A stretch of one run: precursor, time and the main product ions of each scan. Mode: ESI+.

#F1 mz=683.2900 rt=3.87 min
# SMALL PEAKS, 0-8%
544.168, 390.199, 605.312, 86.099, 145.046, 130.052, 391.170, 211.110, 213.086, 101.062, 482.157, 130.107, 223.153
# MID-SIZE PEAKS, 8-33%
317.081, 389.194, 97.028, 220.057, 238.070
# BIG PEAKS, 33-100%
683.290

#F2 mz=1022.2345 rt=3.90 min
# SMALL PEAKS, 0-8%
987.481, 99.054, 129.100, 188.091
# MID-SIZE PEAKS, 8-33%
158.090, 312.194, 1019.477, 263.137, 257.159, 183.149, 187.088, 211.143, 1018.810, 226.120, 286.160, 395.231, 1019.153, 950.950, 1019.815, 951.201, 248.161, 268.132, 1020.139, 204.082, 141.065, 126.053
# BIG PEAKS, 33-100%
285.156, 186.086

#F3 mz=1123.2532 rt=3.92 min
# SMALL PEAKS, 0-8%
363.165, 312.120, 204.085, 365.185, 1022.979, 395.229, 240.135, 187.068, 264.097, 396.226, 267.142, 212.147, 973.459, 199.102, 383.195, 330.130
# MID-SIZE PEAKS, 8-33%
158.090, 183.147, 257.162, 312.190, 211.144, 286.156, 226.122, 393.182, 268.133, 294.109
# BIG PEAKS, 33-100%
285.156, 186.086

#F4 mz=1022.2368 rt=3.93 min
# SMALL PEAKS, 0-8%
141.065, 274.091, 950.940, 926.701, 926.459, 267.143, 952.195, 1019.156, 951.698, 313.195, 120.078, 129.100, 1022.237, 926.962
# MID-SIZE PEAKS, 8-33%
158.090, 183.147, 312.191, 286.156, 268.129, 257.159, 211.145, 226.119, 395.231, 187.088, 248.158, 951.200
# BIG PEAKS, 33-100%
285.155, 186.086

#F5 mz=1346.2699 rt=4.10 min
# SMALL PEAKS, 0-8%
179.033, 275.094, 657.242, 285.158, 205.089, 197.045, 496.186, 293.107, 367.144, 167.034, 214.070, 314.082, 454.158, 84.043, 196.059, 307.100, 476.138
# MID-SIZE PEAKS, 8-33%
366.140, 144.063, 126.054, 495.183, 138.053, 168.065, 827.331
# BIG PEAKS, 33-100%
274.092, 204.086, 292.103, 186.076

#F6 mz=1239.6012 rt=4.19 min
# MID-SIZE PEAKS, 8-33%
126.054, 366.140, 693.252, 1022.411, 595.276, 168.064, 144.064, 138.053, 708.362, 167.033, 935.390, 275.096, 495.183, 705.378, 478.252, 1004.403, 675.242, 476.140, 657.239, 924.434, 694.259, 837.405, 1023.416, 197.044
# BIG PEAKS, 33-100%
274.092, 204.085, 292.102, 186.075

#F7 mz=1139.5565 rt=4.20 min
# SMALL PEAKS, 0-8%
168.064, 316.104, 314.085, 657.236, 205.088, 606.255, 478.254, 394.102, 705.383, 476.140, 822.328, 293.106, 179.033, 215.053
# MID-SIZE PEAKS, 8-33%
186.075, 126.053, 366.140, 138.054, 167.032, 495.182, 197.045, 144.064, 275.096, 493.171, 256.081
# BIG PEAKS, 33-100%
274.092, 204.085, 292.103

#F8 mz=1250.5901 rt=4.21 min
# SMALL PEAKS, 0-8%
256.082, 168.064, 205.089, 293.105, 179.032, 316.103, 215.053, 121.026, 367.147, 196.060, 1250.590, 948.336, 314.084, 187.080
# MID-SIZE PEAKS, 8-33%
366.139, 126.054, 495.184, 138.054, 167.032, 144.064, 275.096, 197.043, 657.237, 476.138
# BIG PEAKS, 33-100%
274.092, 204.086, 292.102, 186.075

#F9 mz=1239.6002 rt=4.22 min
# SMALL PEAKS, 0-8%
657.242, 205.089, 121.027, 476.140, 293.105, 316.103, 314.082, 214.071, 179.033, 187.080, 215.054, 948.339, 232.083, 367.141
# MID-SIZE PEAKS, 8-33%
186.075, 126.053, 366.139, 138.053, 495.182, 144.065, 275.094, 168.064, 197.043, 167.033, 256.081
# BIG PEAKS, 33-100%
274.092, 204.085, 292.102

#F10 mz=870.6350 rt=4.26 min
# MID-SIZE PEAKS, 8-33%
657.325, 397.209, 186.076, 126.055, 86.095, 167.032, 228.133, 770.407, 121.028, 256.082, 168.066, 138.054, 144.065, 129.103, 658.328, 832.666, 767.688, 197.042, 702.038, 155.077, 492.265, 214.072, 261.156, 369.211
# BIG PEAKS, 33-100%
274.092, 284.123, 292.103, 204.085

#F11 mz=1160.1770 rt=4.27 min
# SMALL PEAKS, 0-8%
316.103, 205.089, 1160.177, 214.070, 476.138, 84.043, 314.083, 215.055, 121.027, 293.105, 86.095, 367.143
# MID-SIZE PEAKS, 8-33%
126.053, 366.140, 144.064, 138.053, 167.033, 495.184, 168.066, 275.095, 179.032, 657.238, 256.080, 197.043
# BIG PEAKS, 33-100%
274.092, 204.086, 292.102, 186.075

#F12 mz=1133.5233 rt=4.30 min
# SMALL PEAKS, 0-8%
179.032, 293.105, 121.027, 1133.526, 86.095, 314.084, 214.070, 215.054, 476.140, 496.189, 84.044
# MID-SIZE PEAKS, 8-33%
126.053, 495.185, 144.064, 366.140, 167.033, 138.053, 275.096, 256.081, 316.102, 168.065, 197.043, 657.238, 205.089
# BIG PEAKS, 33-100%
274.092, 204.086, 292.103, 186.075

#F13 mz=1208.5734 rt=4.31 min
# SMALL PEAKS, 0-8%
657.240, 179.032, 256.081, 476.140, 293.106, 205.089, 121.028, 215.055, 496.188, 214.070, 314.085, 232.082, 948.334, 187.078
# MID-SIZE PEAKS, 8-33%
186.075, 126.054, 495.184, 144.064, 366.140, 275.095, 167.033, 138.054, 197.044, 316.103, 168.064
# BIG PEAKS, 33-100%
274.092, 204.086, 292.103

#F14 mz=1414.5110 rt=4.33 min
# SMALL PEAKS, 0-8%
948.334, 293.104, 205.090, 189.122, 476.136, 658.240, 215.056, 454.156, 496.186, 121.027, 187.076, 537.193
# MID-SIZE PEAKS, 8-33%
495.183, 126.054, 366.140, 144.064, 275.096, 138.053, 316.103, 657.236, 197.043, 167.033, 256.081, 168.066
# BIG PEAKS, 33-100%
274.091, 204.085, 292.102, 186.075

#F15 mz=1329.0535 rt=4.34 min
# SMALL PEAKS, 0-8%
293.104, 205.087, 496.189, 121.027, 179.034, 476.140, 214.069, 215.053, 948.334, 232.083, 658.242, 189.122
# MID-SIZE PEAKS, 8-33%
495.183, 126.054, 366.141, 275.096, 167.032, 657.239, 138.053, 316.103, 168.064, 144.065, 256.081, 197.043
# BIG PEAKS, 33-100%
274.092, 204.086, 292.103, 186.075

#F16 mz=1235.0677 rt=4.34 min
# SMALL PEAKS, 0-8%
256.081, 168.065, 179.033, 293.105, 496.186, 205.088, 215.054, 948.344, 316.103, 476.141, 658.242, 121.027, 232.081, 187.077, 238.071
# MID-SIZE PEAKS, 8-33%
186.076, 495.184, 126.054, 275.096, 366.141, 167.033, 657.238, 138.054, 197.043, 144.064
# BIG PEAKS, 33-100%
274.092, 204.086, 292.103

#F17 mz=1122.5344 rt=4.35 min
# SMALL PEAKS, 0-8%
179.033, 168.064, 657.237, 121.027, 203.085, 293.107, 86.095, 205.089, 316.103, 215.055, 214.071, 189.122, 496.187, 476.140, 232.081
# MID-SIZE PEAKS, 8-33%
126.054, 186.075, 495.184, 144.064, 167.033, 275.096, 138.054, 197.044, 366.140, 256.081
# BIG PEAKS, 33-100%
274.092, 204.086, 292.103

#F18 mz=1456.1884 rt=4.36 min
# SMALL PEAKS, 0-8%
256.080, 205.089, 293.105, 496.188, 189.121, 476.139, 948.340, 658.242, 179.033, 215.054, 334.115, 739.383, 214.069
# MID-SIZE PEAKS, 8-33%
495.185, 126.053, 366.140, 316.102, 144.063, 138.053, 275.095, 167.033, 657.235, 168.065, 197.043
# BIG PEAKS, 33-100%
274.092, 204.086, 292.103, 186.075

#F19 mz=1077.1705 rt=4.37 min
# SMALL PEAKS, 0-8%
121.027, 657.241, 293.106, 179.033, 168.066, 203.084, 205.087, 196.060, 215.055, 316.104, 496.188, 214.070, 187.079, 86.096, 860.460
# MID-SIZE PEAKS, 8-33%
186.075, 126.054, 495.184, 167.032, 275.095, 144.065, 256.081, 138.053, 366.140, 197.044
# BIG PEAKS, 33-100%
274.092, 204.086, 292.103

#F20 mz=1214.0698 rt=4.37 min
# SMALL PEAKS, 0-8%
205.088, 476.142, 179.033, 293.105, 314.084, 121.027, 203.084, 334.115, 537.195, 215.055, 187.078, 232.080
# MID-SIZE PEAKS, 8-33%
186.076, 126.054, 495.183, 316.103, 167.032, 197.044, 275.094, 366.141, 138.054, 657.239, 168.064, 144.064, 256.082
# BIG PEAKS, 33-100%
274.092, 204.086, 292.103

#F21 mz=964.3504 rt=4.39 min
# SMALL PEAKS, 0-8%
179.032, 168.065, 214.071, 86.095, 366.140, 293.107, 189.123, 196.060, 316.169, 232.081, 215.055, 199.108, 205.088, 84.044
# MID-SIZE PEAKS, 8-33%
126.053, 186.075, 167.033, 197.043, 275.096, 138.053, 144.064, 495.184, 256.082, 121.027, 203.084
# BIG PEAKS, 33-100%
274.092, 204.086, 292.102

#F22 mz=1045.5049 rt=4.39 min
# SMALL PEAKS, 0-8%
215.054, 121.027, 189.122, 86.095, 476.141, 314.085, 657.239, 860.460, 199.109, 227.102, 316.171
# MID-SIZE PEAKS, 8-33%
186.076, 126.053, 167.033, 138.054, 144.065, 366.140, 275.094, 495.186, 179.032, 256.082, 197.045, 168.064, 205.089, 203.085
# BIG PEAKS, 33-100%
274.092, 204.087, 292.102

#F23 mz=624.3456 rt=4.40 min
# SMALL PEAKS, 0-8%
477.991, 558.020, 393.972, 455.988, 475.995, 415.974, 413.979, 541.011, 331.953
# MID-SIZE PEAKS, 8-33%
540.008
# BIG PEAKS, 33-100%
622.032

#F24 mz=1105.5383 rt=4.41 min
# SMALL PEAKS, 0-8%
211.143, 179.033, 168.064, 950.964, 121.027, 860.469, 416.240, 496.187, 951.471, 860.797
# MID-SIZE PEAKS, 8-33%
186.075, 126.053, 495.183, 415.235, 167.033, 144.065, 138.054, 275.095, 366.141, 316.103, 86.095, 256.081, 212.102, 197.044, 203.082
# BIG PEAKS, 33-100%
274.093, 204.086, 292.102

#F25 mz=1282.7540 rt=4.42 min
# SMALL PEAKS, 0-8%
256.080, 293.107, 168.065, 316.103, 179.033, 205.089, 476.137, 215.053, 948.336, 496.188, 121.027, 189.122, 203.085, 658.242, 367.143
# MID-SIZE PEAKS, 8-33%
186.075, 126.054, 495.184, 366.139, 138.054, 275.096, 167.033, 144.063, 197.043, 657.237
# BIG PEAKS, 33-100%
274.092, 204.086, 292.103

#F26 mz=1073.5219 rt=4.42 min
# SMALL PEAKS, 0-8%
316.100, 86.095, 476.138, 187.078, 121.028, 203.085, 205.086, 199.108, 171.076, 215.056, 189.123, 198.089
# MID-SIZE PEAKS, 8-33%
126.053, 275.096, 144.065, 197.045, 167.032, 138.054, 495.185, 168.064, 366.142, 179.031, 256.081, 657.234
# BIG PEAKS, 33-100%
274.092, 204.085, 292.102, 186.075

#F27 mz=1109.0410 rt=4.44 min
# SMALL PEAKS, 0-8%
256.083, 657.239, 199.107, 314.085, 316.103, 798.444, 179.033, 212.102
# MID-SIZE PEAKS, 8-33%
186.075, 126.054, 495.184, 167.033, 144.065, 275.095, 138.054, 415.234, 366.141, 203.084, 197.043, 86.095, 476.139, 168.064, 707.722, 189.121, 121.028
# BIG PEAKS, 33-100%
274.092, 204.086, 292.102

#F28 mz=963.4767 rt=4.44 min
# SMALL PEAKS, 0-8%
121.027, 168.064, 199.108, 215.055, 179.033, 189.122, 214.071, 216.097, 798.440, 329.183, 797.939, 366.140, 324.156, 708.387
# MID-SIZE PEAKS, 8-33%
126.054, 186.074, 167.033, 275.096, 138.053, 495.185, 197.044, 256.081, 203.084, 144.064, 86.095
# BIG PEAKS, 33-100%
274.092, 204.085, 292.103

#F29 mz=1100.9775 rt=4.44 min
# SMALL PEAKS, 0-8%
256.082, 179.033, 168.064, 86.096, 121.026, 657.235, 205.087, 860.462, 293.104, 476.140, 215.055, 798.442, 314.084, 199.107
# MID-SIZE PEAKS, 8-33%
186.075, 126.053, 495.183, 275.095, 167.033, 144.065, 138.054, 197.043, 366.139, 203.084, 316.102
# BIG PEAKS, 33-100%
274.092, 204.086, 292.103

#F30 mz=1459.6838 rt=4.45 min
# SMALL PEAKS, 0-8%
189.122, 256.080, 537.194, 496.188, 478.252, 658.240, 948.330, 334.114, 293.107, 317.108
# MID-SIZE PEAKS, 8-33%
126.053, 495.182, 366.141, 316.104, 275.095, 138.054, 144.065, 167.032, 657.239, 168.064, 205.090, 358.115, 197.043, 179.034
# BIG PEAKS, 33-100%
274.092, 204.086, 292.102, 186.076

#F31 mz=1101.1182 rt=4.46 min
# SMALL PEAKS, 0-8%
860.126, 316.103, 179.032, 189.122, 199.106, 860.459, 232.081, 476.140, 657.239, 798.443, 171.112, 214.071
# MID-SIZE PEAKS, 8-33%
186.075, 126.054, 495.184, 167.033, 138.053, 275.095, 144.064, 256.081, 203.084, 197.044, 86.095, 168.064, 366.141
# BIG PEAKS, 33-100%
274.092, 204.086, 292.103

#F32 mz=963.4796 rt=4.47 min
# SMALL PEAKS, 0-8%
86.096, 168.064, 215.055, 121.026, 171.075, 256.081, 366.139, 293.105, 707.720, 227.103, 329.181, 179.032, 702.053, 316.169, 324.158
# MID-SIZE PEAKS, 8-33%
126.054, 186.075, 167.033, 495.184, 144.064, 275.094, 197.043, 203.084, 138.053, 189.122
# BIG PEAKS, 33-100%
274.092, 292.103, 204.086

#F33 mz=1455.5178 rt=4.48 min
# SMALL PEAKS, 0-8%
179.032, 293.105, 537.198, 205.086, 329.181, 496.188, 535.275, 121.028, 187.078, 276.096, 358.114
# MID-SIZE PEAKS, 8-33%
126.054, 316.103, 495.185, 366.139, 138.054, 657.235, 275.096, 168.064, 197.043, 144.063, 167.032, 334.113, 256.081
# BIG PEAKS, 33-100%
274.092, 204.086, 292.103, 186.075

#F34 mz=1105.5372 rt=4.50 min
# SMALL PEAKS, 0-8%
708.056, 179.033, 798.442, 316.169, 121.027, 168.064, 860.798, 861.128, 369.176, 199.107, 702.052
# MID-SIZE PEAKS, 8-33%
186.075, 126.053, 167.033, 275.095, 197.044, 203.084, 495.183, 86.095, 144.064, 860.129, 366.141, 138.053, 860.463, 256.081
# BIG PEAKS, 33-100%
274.092, 204.086, 292.103

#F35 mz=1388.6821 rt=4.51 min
# SMALL PEAKS, 0-8%
1285.693, 227.103, 199.107, 496.185
# MID-SIZE PEAKS, 8-33%
186.074, 126.052, 138.053, 86.094, 275.097, 197.043, 495.180, 144.065, 657.233, 366.141, 308.144, 535.277, 329.181, 293.107, 478.250, 500.238, 167.032, 168.064, 316.104, 968.495, 437.242
# BIG PEAKS, 33-100%
274.092, 204.085, 292.103

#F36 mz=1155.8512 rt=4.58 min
# MID-SIZE PEAKS, 8-33%
186.075, 292.103, 203.083, 86.096, 887.119, 199.107, 233.151, 887.447, 126.053, 387.188, 173.092, 495.181, 189.122, 329.185, 500.240, 171.075, 968.500, 201.122, 324.157, 369.183, 478.254, 798.445, 797.939, 268.127, 216.099, 228.133
# BIG PEAKS, 33-100%
274.092, 204.087

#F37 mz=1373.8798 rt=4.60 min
# BIG PEAKS, 33-100%
660.846, 478.252, 189.122, 274.093, 203.084, 173.092, 661.348, 540.293, 705.380, 290.171, 324.156, 540.793, 377.203, 797.941, 316.168, 228.132, 329.184, 798.440, 739.384, 199.107, 272.124, 616.326, 751.402, 171.075, 625.328, 86.094, 661.851, 227.102

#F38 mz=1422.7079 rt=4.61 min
# MID-SIZE PEAKS, 8-33%
254.114, 369.178, 228.135, 242.113, 272.123, 625.327, 316.171, 429.197
# BIG PEAKS, 33-100%
478.252, 189.122, 705.377, 660.847, 274.094, 203.084, 661.349, 377.205, 540.293, 173.091, 290.169, 204.086, 324.156, 577.322, 343.160, 437.242, 968.498, 879.464, 329.182, 616.323

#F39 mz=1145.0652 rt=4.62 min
# MID-SIZE PEAKS, 8-33%
186.075, 702.051, 707.722, 860.127, 797.940, 316.168, 708.055, 887.442, 660.845, 478.251, 324.157, 171.111, 887.118, 495.185, 860.792, 173.091, 198.086, 126.053, 702.382
# BIG PEAKS, 33-100%
274.092, 203.084, 204.085, 86.095, 798.439, 292.103, 860.465, 199.106, 189.122

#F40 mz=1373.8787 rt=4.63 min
# BIG PEAKS, 33-100%
274.090, 204.085, 478.253, 203.084, 660.847, 705.379, 377.204, 540.293, 290.169, 189.123, 797.941, 798.441, 661.349, 171.074, 625.327, 329.182, 739.388, 577.324, 86.095, 437.238, 292.102, 489.768, 228.132, 316.170, 199.106, 860.458, 500.244, 798.940

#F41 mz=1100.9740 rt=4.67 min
# SMALL PEAKS, 0-8%
179.032, 708.056, 121.026, 205.088, 707.726, 199.107, 329.183, 798.434, 215.054, 702.054
# MID-SIZE PEAKS, 8-33%
126.053, 495.185, 186.075, 167.033, 144.064, 275.094, 203.084, 197.044, 138.054, 256.081, 168.064, 860.459, 366.140, 86.095, 189.122
# BIG PEAKS, 33-100%
274.092, 204.085, 292.103

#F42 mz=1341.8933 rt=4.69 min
# MID-SIZE PEAKS, 8-33%
126.055, 203.085, 495.185, 366.143, 478.250, 189.122, 138.053, 167.033, 173.091, 290.168, 275.093, 324.155, 227.102, 739.391, 657.238, 660.845, 199.107, 540.797, 540.292, 661.343, 256.077, 705.383, 316.169, 171.076
# BIG PEAKS, 33-100%
274.092, 204.084, 292.102, 186.075

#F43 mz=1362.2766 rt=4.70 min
# MID-SIZE PEAKS, 8-33%
324.156, 366.138, 495.183, 203.081, 478.252, 570.305, 660.845, 126.055, 173.091, 189.123, 705.378, 656.328, 329.183, 437.241, 168.064, 797.940, 199.106, 246.144, 138.054, 175.085, 86.095, 657.241, 275.094
# BIG PEAKS, 33-100%
274.091, 204.086, 569.295, 186.076, 292.104

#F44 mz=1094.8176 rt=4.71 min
# SMALL PEAKS, 0-8%
275.096, 311.171, 171.113, 173.090, 168.064, 268.128, 293.108, 797.935, 657.240, 316.168
# MID-SIZE PEAKS, 8-33%
186.076, 126.054, 86.095, 366.142, 138.055, 167.032, 197.043, 144.062, 569.295, 199.107, 495.181, 214.071, 175.088, 203.083, 256.081
# BIG PEAKS, 33-100%
274.092, 204.085, 292.102

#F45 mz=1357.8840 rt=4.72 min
# MID-SIZE PEAKS, 8-33%
144.063, 495.183, 203.083, 366.141, 189.121, 540.294, 569.296, 660.839, 324.153, 437.241, 227.101, 138.054, 657.237, 797.940, 860.803, 86.096, 478.252, 272.121, 705.386, 329.178, 275.093, 168.063, 199.108
# BIG PEAKS, 33-100%
274.092, 204.085, 186.074, 292.101, 126.053

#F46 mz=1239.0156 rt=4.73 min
# SMALL PEAKS, 0-8%
495.181, 205.088, 898.461, 246.144
# MID-SIZE PEAKS, 8-33%
570.299, 292.102, 656.329, 186.074, 324.155, 126.053, 437.241, 167.034, 199.106, 227.101, 86.095, 203.084, 275.094, 524.276, 366.139, 243.133, 144.064, 256.080, 657.332, 369.177, 657.236
# BIG PEAKS, 33-100%
569.294, 274.091, 204.086

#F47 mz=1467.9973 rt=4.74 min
# SMALL PEAKS, 0-8%
571.295, 227.102, 203.086, 657.334, 1467.995, 409.245, 552.273, 133.059, 292.101, 524.274, 1290.194, 186.074, 898.455, 785.372, 1289.687, 411.186, 316.169, 1290.689, 199.106
# MID-SIZE PEAKS, 8-33%
570.298, 656.327, 324.155, 246.145, 437.239, 274.093, 204.085, 472.242
# BIG PEAKS, 33-100%
569.295

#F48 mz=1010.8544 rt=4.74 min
# SMALL PEAKS, 0-8%
228.134, 387.184, 476.137
# MID-SIZE PEAKS, 8-33%
186.075, 86.096, 126.054, 203.084, 199.106, 167.032, 197.044, 983.523, 144.064, 189.122, 324.157, 171.112, 366.140, 256.082, 121.027, 369.177, 495.182, 138.054, 181.096, 173.090, 275.094, 284.123
# BIG PEAKS, 33-100%
274.092, 204.085, 292.102

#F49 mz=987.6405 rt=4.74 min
# MID-SIZE PEAKS, 8-33%
316.169, 292.102, 369.178, 171.111, 324.155, 181.096, 126.053, 198.085, 189.086, 708.053, 207.096, 171.074, 798.440, 329.181, 268.128, 797.940, 243.132, 175.088, 228.132, 702.388, 294.182
# BIG PEAKS, 33-100%
274.092, 203.083, 199.108, 204.085, 86.095, 569.295, 186.074

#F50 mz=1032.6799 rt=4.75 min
# MID-SIZE PEAKS, 8-33%
186.075, 126.054, 199.107, 324.156, 203.083, 437.241, 441.234, 167.032, 570.298, 227.100, 275.094, 329.181, 171.112, 197.044, 880.450, 369.177, 366.139, 168.061, 316.170, 216.097, 214.070, 121.026, 351.170
# BIG PEAKS, 33-100%
274.093, 569.296, 204.086, 292.103, 86.095

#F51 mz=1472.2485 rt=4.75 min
# SMALL PEAKS, 0-8%
552.273, 411.190, 409.247, 227.100, 203.084, 524.272, 292.100, 438.241, 1290.189, 798.441, 316.169, 473.243, 199.106, 898.457, 1290.690
# MID-SIZE PEAKS, 8-33%
656.327, 324.155, 437.243, 472.240, 274.091, 657.333, 246.143, 133.060, 204.086, 571.301, 1468.495
# BIG PEAKS, 33-100%
569.296, 570.297

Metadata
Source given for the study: food metagenome
MS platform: maXis
Preparation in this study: Food powders extracted with ethanol or methanol (10x dilution); C18 reversed-phase UHPLC, Bruker maXis Impact QTOF, positive mode LC-MS/MS.
Study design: Untargeted LC-MS/MS of peanut-based food products (peanut powder with amylase, corn-soy blends, ready-to-use supplementary food) extracted with ethanol or methanol. The design compares extraction solvents across products.
Material: ready-to-use supplementary food
Extract: methanol
Method: C18 RP-UHPLC maXis positive
Project: Peanut powders and RUSF
Keywords: food
MassIVE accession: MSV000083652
